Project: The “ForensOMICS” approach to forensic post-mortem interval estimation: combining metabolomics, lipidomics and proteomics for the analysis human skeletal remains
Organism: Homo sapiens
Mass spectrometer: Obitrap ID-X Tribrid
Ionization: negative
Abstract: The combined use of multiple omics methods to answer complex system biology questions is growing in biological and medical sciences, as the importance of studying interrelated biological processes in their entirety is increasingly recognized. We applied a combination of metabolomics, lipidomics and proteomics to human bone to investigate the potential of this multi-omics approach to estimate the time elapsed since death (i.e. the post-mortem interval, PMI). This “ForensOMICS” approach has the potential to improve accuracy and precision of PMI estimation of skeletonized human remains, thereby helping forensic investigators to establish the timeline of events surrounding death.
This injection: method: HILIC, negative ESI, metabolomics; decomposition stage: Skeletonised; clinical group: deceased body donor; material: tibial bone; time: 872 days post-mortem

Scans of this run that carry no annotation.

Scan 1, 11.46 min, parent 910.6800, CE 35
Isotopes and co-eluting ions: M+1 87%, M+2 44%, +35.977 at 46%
big peaks (above 50% of base peak): 102.9196	141.1568	438.5166	445.8289	521.7636	604.4273	630.6479	701.9884	710.2611
mid-size peaks (10-50%): 94.0086	103.8803	110.9660	113.9438	114.8743	118.9595

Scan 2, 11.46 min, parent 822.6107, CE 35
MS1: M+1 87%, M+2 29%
big peaks (above 50% of base peak): 112.1480	134.9959	170.9193	227.9667	351.1983	422.2989	513.2386	647.2590	711.3942
mid-size peaks (10-50%): 90.9041	92.0683	103.1139	103.9193	108.0225	113.1327

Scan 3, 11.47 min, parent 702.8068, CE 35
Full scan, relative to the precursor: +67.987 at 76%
big peaks (above 50% of base peak): 164.9268	174.9559	187.1996	294.8846	304.9146	364.8903	398.9011	502.0786	508.4683

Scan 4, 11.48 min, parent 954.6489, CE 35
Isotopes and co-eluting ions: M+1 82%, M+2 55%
big peaks (above 50% of base peak): 910.6446
mid-size peaks (10-50%): 778.5431	820.5829
small peaks (below 10%): 151.8539	185.8640	187.9664	367.8050	546.1431	572.3703	596.6101	786.1682	849.0510

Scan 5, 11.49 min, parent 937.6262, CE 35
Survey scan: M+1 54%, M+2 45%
big peaks (above 50% of base peak): 893.6235
mid-size peaks (10-50%): 104.9667	138.0694	183.0041	453.9134	691.4244
small peaks (below 10%): 95.0906

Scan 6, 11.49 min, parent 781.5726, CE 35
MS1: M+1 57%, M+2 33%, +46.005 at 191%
big peaks (above 50% of base peak): 124.0774	158.0884	176.1526	304.9127
mid-size peaks (10-50%): 89.0316	101.8833	111.0976	112.0727	113.0900

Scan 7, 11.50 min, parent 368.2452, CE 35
big peaks (above 50% of base peak): 224.0756	324.0912
mid-size peaks (10-50%): 84.9425	199.0437	231.8617

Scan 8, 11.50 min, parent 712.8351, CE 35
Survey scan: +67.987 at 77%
big peaks (above 50% of base peak): 174.9564	304.9146
mid-size peaks (10-50%): 174.7959	372.9019	412.7013	440.8895	638.1768

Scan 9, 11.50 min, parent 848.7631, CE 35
big peaks (above 50% of base peak): 670.5674	802.6660
mid-size peaks (10-50%): 125.8349	129.1539	168.8147	295.9704	300.0703	356.9940	381.6981	450.3875	498.1126	824.5406

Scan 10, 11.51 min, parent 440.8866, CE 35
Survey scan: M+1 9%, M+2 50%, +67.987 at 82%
big peaks (above 50% of base peak): 174.9551	304.9125
mid-size peaks (10-50%): 146.9604
small peaks (below 10%): 75.0092	80.9931	186.9246	236.9057	241.2037	290.2720	294.0163	376.2339

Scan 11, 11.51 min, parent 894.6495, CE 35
big peaks (above 50% of base peak): 384.1539	407.9252	413.3483	660.2941	713.3820	848.6159	863.5780
mid-size peaks (10-50%): 94.9189	165.9913	167.9011	182.9270

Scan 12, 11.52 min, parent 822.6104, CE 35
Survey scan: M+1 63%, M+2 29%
big peaks (above 50% of base peak): 92.9975	104.9254	114.1329	121.0403	121.8897	155.9906	167.8997	180.9857	212.9710	241.9376	243.8123	331.9779	495.0313	554.6122	657.6613
mid-size peaks (10-50%): 91.9677	95.9477

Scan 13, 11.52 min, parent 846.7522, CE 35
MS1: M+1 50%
big peaks (above 50% of base peak): 281.2470
mid-size peaks (10-50%): 104.8594	108.9433	115.9291	174.9560	201.0007	223.8380	265.7556	433.6866	556.4524	629.9178

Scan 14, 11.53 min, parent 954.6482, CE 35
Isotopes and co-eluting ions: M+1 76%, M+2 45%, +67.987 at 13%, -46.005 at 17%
big peaks (above 50% of base peak): 909.6457
mid-size peaks (10-50%): 777.5425	819.5809
small peaks (below 10%): 99.0299	101.0939	104.9272	146.0943	150.8381	226.1651	494.6837	687.4824	702.1070	776.5483	802.5761	891.6234

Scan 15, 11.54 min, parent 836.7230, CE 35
big peaks (above 50% of base peak): 700.5598
mid-size peaks (10-50%): 699.5578	790.6096
small peaks (below 10%): 610.5081	628.5210	700.4884	700.6321	769.9447	774.5776

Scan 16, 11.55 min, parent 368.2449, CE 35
big peaks (above 50% of base peak): 224.0762	324.0915
mid-size peaks (10-50%): 74.0141	90.8894	114.0504	123.9332	163.8504	229.1705	343.3040

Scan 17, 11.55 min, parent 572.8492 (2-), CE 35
big peaks (above 50% of base peak): 164.9262	173.4056
mid-size peaks (10-50%): 174.9550	232.9132	242.9419	300.9006	368.8882	480.2964	526.3353	852.6926
small peaks (below 10%): 108.4727	108.9652	122.3450	138.6504	153.6508	154.9405	163.3420	180.1473	210.7424	310.9634	421.2501

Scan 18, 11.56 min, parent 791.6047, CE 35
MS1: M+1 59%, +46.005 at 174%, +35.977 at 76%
big peaks (above 50% of base peak): 655.5496	745.6006
mid-size peaks (10-50%): 302.2439	627.5182	699.5579	745.3983	762.5682
small peaks (below 10%): 89.1175	98.9312	98.9822	105.0998	182.8240	195.1886	239.9450	410.4371	613.2957	775.9290

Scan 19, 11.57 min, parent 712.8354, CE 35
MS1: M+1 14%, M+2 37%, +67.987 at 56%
big peaks (above 50% of base peak): 174.9563	304.9144
mid-size peaks (10-50%): 86.9812	104.9608	146.9617	307.7998	372.9020	503.4354	552.5974

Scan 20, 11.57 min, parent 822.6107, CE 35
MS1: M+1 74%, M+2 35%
big peaks (above 50% of base peak): 122.0722	148.8712	204.9642	229.0648	230.1859	784.1941
mid-size peaks (10-50%): 98.9539

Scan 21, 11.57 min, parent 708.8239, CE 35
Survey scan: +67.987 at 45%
big peaks (above 50% of base peak): 164.9273	368.8643
mid-size peaks (10-50%): 119.9071	174.9560	218.0913	232.9157	242.9440	310.9316	367.4178	368.8889

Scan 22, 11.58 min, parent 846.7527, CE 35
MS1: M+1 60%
big peaks (above 50% of base peak): 670.5667	802.6639
mid-size peaks (10-50%): 92.9055	96.1205	146.8934	148.1620	148.9334	188.8260	236.8011	246.2298	268.8976	281.2476	410.6552	413.0427	451.8951	603.9783	660.7223

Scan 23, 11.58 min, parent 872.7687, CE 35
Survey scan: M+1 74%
big peaks (above 50% of base peak): 281.2469
mid-size peaks (10-50%): 99.8900	103.1216	126.9681	128.8363	139.8618	142.1860	166.8268	183.0517	195.1503	385.1162	423.2803	433.8644	480.3859	501.1574	777.3544

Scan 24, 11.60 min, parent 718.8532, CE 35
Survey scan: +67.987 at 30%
big peaks (above 50% of base peak): 174.9564
mid-size peaks (10-50%): 128.8279	145.9100	171.9263	242.9434	310.9300	378.9188	408.7768	549.8670	585.9531	704.5099

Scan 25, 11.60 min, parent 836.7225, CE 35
big peaks (above 50% of base peak): 700.5604	790.6100
mid-size peaks (10-50%): 699.5578
small peaks (below 10%): 658.5549	700.4880	718.5714	774.5781

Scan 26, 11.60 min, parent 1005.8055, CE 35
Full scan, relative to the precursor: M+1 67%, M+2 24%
big peaks (above 50% of base peak): 941.7795
mid-size peaks (10-50%): 255.8642	461.9783	543.4787	588.6150	635.5784	651.7176

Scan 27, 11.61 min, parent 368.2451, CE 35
big peaks (above 50% of base peak): 199.0446	224.0761	296.0968	324.0919
mid-size peaks (10-50%): 104.9658	231.2090	254.1918	331.0199	334.2094	344.7698	349.3763

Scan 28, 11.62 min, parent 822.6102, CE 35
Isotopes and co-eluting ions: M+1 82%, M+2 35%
big peaks (above 50% of base peak): 99.9306	107.9251	173.9835	174.1007	233.1298	262.7592	263.7318
mid-size peaks (10-50%): 93.0155

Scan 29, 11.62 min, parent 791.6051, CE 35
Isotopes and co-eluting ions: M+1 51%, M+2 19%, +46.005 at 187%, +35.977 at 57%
big peaks (above 50% of base peak): 655.5493	745.5989
mid-size peaks (10-50%): 200.1753	351.2131	627.5155	634.0446	754.7269
small peaks (below 10%): 95.1093	102.0762	104.9313	107.9403	108.8572	117.8837

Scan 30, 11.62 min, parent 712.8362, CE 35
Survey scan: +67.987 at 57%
big peaks (above 50% of base peak): 174.9564	304.9146
mid-size peaks (10-50%): 166.8969	174.9483	372.9027	440.8888	618.1440	662.0103	670.9183	673.2932	690.9355

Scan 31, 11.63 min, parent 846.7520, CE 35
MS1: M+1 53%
big peaks (above 50% of base peak): 628.5189	670.5673	802.6637
mid-size peaks (10-50%): 114.8605	139.1693	306.9186	336.2151	379.1140	405.9002	471.5333	764.1898	815.1110

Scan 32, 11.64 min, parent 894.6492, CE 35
big peaks (above 50% of base peak): 249.8098	414.4384	440.1585	541.5027	553.4882
mid-size peaks (10-50%): 98.9741

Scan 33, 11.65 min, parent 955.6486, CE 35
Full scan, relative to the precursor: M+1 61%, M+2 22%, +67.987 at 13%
big peaks (above 50% of base peak): 909.6463
mid-size peaks (10-50%): 777.5441	819.5811
small peaks (below 10%): 102.0324	102.9770	104.9587	104.9621	105.0415	143.0804	179.8582	195.0381	297.0638	312.8518	891.6302

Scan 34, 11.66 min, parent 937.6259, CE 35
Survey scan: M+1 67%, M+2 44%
big peaks (above 50% of base peak): 892.6224
mid-size peaks (10-50%): 148.8925	167.1038	292.6997	334.7698	455.3744	514.5682	760.5251	766.4041	800.5505
small peaks (below 10%): 127.0568

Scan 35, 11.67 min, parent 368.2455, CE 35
big peaks (above 50% of base peak): 296.0981	324.0920
mid-size peaks (10-50%): 67.0495	85.9120	219.2707

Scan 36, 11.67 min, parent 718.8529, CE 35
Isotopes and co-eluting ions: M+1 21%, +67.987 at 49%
big peaks (above 50% of base peak): 174.9565
mid-size peaks (10-50%): 153.1687	163.9280	167.9109	201.0429	203.9926	310.9306	368.2973	378.9176	387.1620	493.1701

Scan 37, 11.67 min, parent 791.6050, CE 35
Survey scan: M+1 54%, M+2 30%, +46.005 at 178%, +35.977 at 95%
big peaks (above 50% of base peak): 655.5500	745.5995
mid-size peaks (10-50%): 306.7202	502.7697	627.5178	772.6763
small peaks (below 10%): 89.8930	94.8884	238.8308	303.3601	482.4276	484.3683	615.8313	712.8124

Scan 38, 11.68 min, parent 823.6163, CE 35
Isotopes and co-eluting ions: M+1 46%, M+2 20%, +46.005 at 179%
big peaks (above 50% of base peak): 777.5353
mid-size peaks (10-50%): 102.0932	112.0205	180.1232	229.2146	234.0878	235.7736	271.0440	275.1572	471.9688	490.5307	715.4207	724.6050
small peaks (below 10%): 90.8814

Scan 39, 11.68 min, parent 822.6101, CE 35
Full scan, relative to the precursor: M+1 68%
big peaks (above 50% of base peak): 116.9908	156.8762	173.9714	208.8002	246.1346	312.8421	339.0606	354.0187	529.7046

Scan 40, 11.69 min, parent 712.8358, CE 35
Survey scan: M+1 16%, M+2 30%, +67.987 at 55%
big peaks (above 50% of base peak): 174.9565	304.9145
mid-size peaks (10-50%): 114.9170	131.8856	146.9612	202.1109	361.8110	365.3509	372.9020	511.0895
